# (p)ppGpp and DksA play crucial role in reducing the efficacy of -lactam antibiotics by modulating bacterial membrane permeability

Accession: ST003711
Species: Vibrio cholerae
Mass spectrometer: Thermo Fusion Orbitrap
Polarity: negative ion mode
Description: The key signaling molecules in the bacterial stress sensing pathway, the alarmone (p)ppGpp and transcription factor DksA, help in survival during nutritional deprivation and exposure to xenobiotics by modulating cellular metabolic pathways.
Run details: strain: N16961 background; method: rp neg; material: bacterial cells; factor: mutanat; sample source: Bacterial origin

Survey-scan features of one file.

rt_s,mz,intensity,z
304,334.9974,3.4e3,-
304,436.8773,3.3e3,-
306,454.0317,1.9e4,-
306,214.0721,9.4e3,-
306,136.8629,8.5e3,-
306,510.8817,5.0e3,-
306,114.0558,4.4e3,-
306,438.8739,4.2e3,-
306,878.1749,3.2e3,-
306,377.0054,2.6e3,-
308,129.0556,2.4e4,-
308,176.0386,2.1e4,-
308,574.1607,1.6e4,-
308,605.8883,4.6e3,-
308,111.0086,4.1e3,-
308,134.9878,4.1e3,-
308,244.9856,3.7e3,-
308,91.0544,3.2e3,-
308,199.8995,2.9e3,-
309,532.2628,1.9e4,-
309,90.9928,1.5e4,-
309,171.0121,1.1e4,-
309,91.0135,1.1e4,-
309,173.1182,4.3e3,-
309,242.8876,3.5e3,-
309,112.0402,3.3e3,-
311,227.1402,3.1e4,-
311,88.9879,4.9e3,-
311,145.9416,4.6e3,-
311,174.8284,4.6e3,-
311,530.8665,4.2e3,-
311,217.8501,3.9e3,-
311,394.5297,3.2e3,-
313,808.1191,8.8e3,-
313,325.9013,4.5e3,-
313,200.0632,4.4e3,-
313,127.0014,4.2e3,-
313,159.9862,3.4e3,-
315,488.4754,1.0e4,-
315,861.0304,9.8e3,-
315,136.8628,6.3e3,-
315,271.8351,4.8e3,-
316,772.1928,2.3e4,-
316,112.9991,1.7e4,-
316,325.8623,1.6e4,-
316,192.9934,7.5e3,-
316,300.1931,6.7e3,-
316,124.0402,5.4e3,-
316,285.0005,4.5e3,-
316,233.8612,3.5e3,-
318,525.1284,4.7e3,-
318,169.0869,4.3e3,-
318,222.9498,4.2e3,-
318,502.4731,4.0e3,-
320,199.0976,3.5e3,-
320,127.0763,3.5e3,-
320,213.9151,3.3e3,-
322,116.0351,2.9e4,-
322,316.8747,4.9e3,-
322,122.8940,4.7e3,-
322,385.8737,3.9e3,-
322,181.9765,3.2e3,-
322,254.9898,3.2e3,-
323,306.9377,1.6e4,-
323,425.5690,9.7e3,-
323,211.9181,9.2e3,-
323,171.1026,4.9e3,-
323,147.9700,4.7e3,-
323,211.9146,4.2e3,-
323,115.0147,4.1e3,-
323,365.8493,3.4e3,-
323,334.8805,3.4e3,-
323,219.8627,3.2e3,-
325,196.0107,5.9e3,-
325,228.9029,4.7e3,-
325,179.0349,4.7e3,-
325,146.9316,3.7e3,-
325,187.9344,3.4e3,-
325,191.0197,3.3e3,-
325,217.8502,3.1e3,-
327,227.1039,1.0e4,-
327,174.8290,6.4e3,-
327,245.8949,4.8e3,-
327,90.9525,3.0e3,-
329,168.8362,1.6e4,-
329,91.0115,1.1e4,-
329,622.6212,5.2e3,-
329,334.9975,4.8e3,-
329,235.8583,3.5e3,-
329,475.8373,3.5e3,-
329,367.0520,3.3e3,-
329,98.9557,3.3e3,-
329,263.9556,3.1e3,-
329,181.9472,2.6e3,-
331,91.0142,1.5e4,-
331,384.0423,5.5e3,-
331,94.9948,4.0e3,-
331,144.9432,2.9e3,-
332,748.1950,2.2e4,-
332,172.8301,1.3e4,-
